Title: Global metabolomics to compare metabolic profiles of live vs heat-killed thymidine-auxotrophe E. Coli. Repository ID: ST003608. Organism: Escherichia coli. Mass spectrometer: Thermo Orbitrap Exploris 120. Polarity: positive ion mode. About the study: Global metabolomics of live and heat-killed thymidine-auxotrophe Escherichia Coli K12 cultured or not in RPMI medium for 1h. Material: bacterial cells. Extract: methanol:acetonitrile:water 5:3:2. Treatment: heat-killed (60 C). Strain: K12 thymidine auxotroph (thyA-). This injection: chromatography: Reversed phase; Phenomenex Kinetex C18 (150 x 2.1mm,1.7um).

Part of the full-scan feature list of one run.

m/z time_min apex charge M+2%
99.531 1.50 2.7e5 - -
181.996 1.52 6.6e4 - -
102.034 1.52 4.1e5 - -
81.521 1.52 6.5e5 - -
176.972 1.52 3.2e5 - -
497.730 1.52 3.6e4 - -
182.985 1.53 7.5e5 - -
77.999 1.53 1.6e5 - -
99.512 1.53 9.1e5 - -
235.960 1.55 3.9e4 - -
154.990 1.55 3.4e5 - -
223.988 1.56 3.7e5 1 -
159.969 1.56 3.2e5 1 -
102.092 1.56 4.2e4 - -
141.114 1.57 6.8e5 - -
77.999 1.57 1.6e5 - -
131.974 1.58 1.6e5 - -
182.962 1.58 6.8e4 - -
102.034 1.59 3.7e5 - -
176.972 1.61 3.0e5 - -
184.961 1.61 3.4e4 - -
200.972 1.62 3.3e5 - -
77.999 1.62 1.6e5 - -
131.974 1.62 1.4e5 - -
304.891 1.62 4.4e4 - -
204.967 1.62 8.5e4 - -
186.956 1.63 4.6e5 - -
70.013 1.63 1.7e5 - -
194.118 1.64 2.2e5 1 -
102.128 1.64 1.7e5 - -
69.045 1.64 3.7e4 - -
111.020 1.65 8.3e5 - -
154.990 1.65 3.5e5 - -
210.112 1.65 6.3e4 - -
796.634 1.66 1.3e5 - -
173.078 1.66 4.5e4 - -
817.964 1.66 1.1e5 3 -
608.481 1.66 1.0e5 - -
149.956 1.66 3.6e4 - -
828.610 1.67 2.0e5 3 -
384.537 1.67 1.8e5 3 -
315.686 1.67 1.5e5 2 -
90.109 1.67 9.1e4 - -
608.230 1.67 8.3e4 2 -
90.071 1.67 8.0e4 - -
828.276 1.67 6.5e4 - -
90.146 1.67 6.3e4 - -
576.302 1.67 6.1e4 2 -
227.983 1.67 3.5e4 - -
618.732 1.67 6.6e4 2 -
824.641 1.68 7.0e5 3 -
842.613 1.68 1.1e5 - -
272.179 1.68 1.0e5 - -
842.948 1.68 7.5e4 3 -
831.968 1.68 6.3e4 3 -
91.664 1.68 4.0e4 - -
443.743 1.68 1.9e5 2 -
242.035 1.68 4.1e4 - -
838.644 1.69 2.2e5 3 -
195.123 1.69 1.0e5 - -
217.105 1.69 8.6e4 - -
382.686 1.69 6.4e4 - -
870.083 1.69 5.3e4 3 -
122.097 1.69 4.4e4 - -
856.616 1.69 4.2e4 - -
781.542 1.69 3.3e4 - -
597.624 1.69 1.5e5 3 -
192.138 1.69 5.9e4 - -
357.877 1.69 4.0e4 - -
153.139 1.70 2.6e5 1 -
357.213 1.70 1.3e5 2 -
791.795 1.70 6.9e4 2 -
417.549 1.70 4.4e4 - -
630.646 1.70 7.7e4 3 -
791.543 1.70 6.8e4 2 -
885.425 1.70 4.1e4 3 -
487.923 1.70 3.5e4 - -
886.763 1.70 3.4e4 - -
337.679 1.70 7.6e5 2 -
239.149 1.70 2.1e5 1 -
674.351 1.70 1.6e5 - -
802.297 1.70 1.1e5 2 -
560.293 1.70 9.6e4 - -
589.710 1.70 8.5e4 - -
261.131 1.70 7.2e4 - -
802.046 1.70 6.7e4 - -
571.309 1.70 5.6e4 - -
589.309 1.70 5.5e4 - -
256.175 1.70 5.2e4 - -
448.593 1.70 4.6e4 - -
184.123 1.70 4.0e4 - -
589.509 1.71 8.9e4 - -
488.014 1.71 6.5e4 - -
664.004 1.71 6.0e4 3 -
275.110 1.71 3.3e4 - -
352.198 1.71 2.2e5 - -
374.688 1.71 2.1e5 2 -
674.992 1.71 1.3e5 3 -
606.844 1.71 4.9e4 - -
471.520 1.71 4.5e4 - -
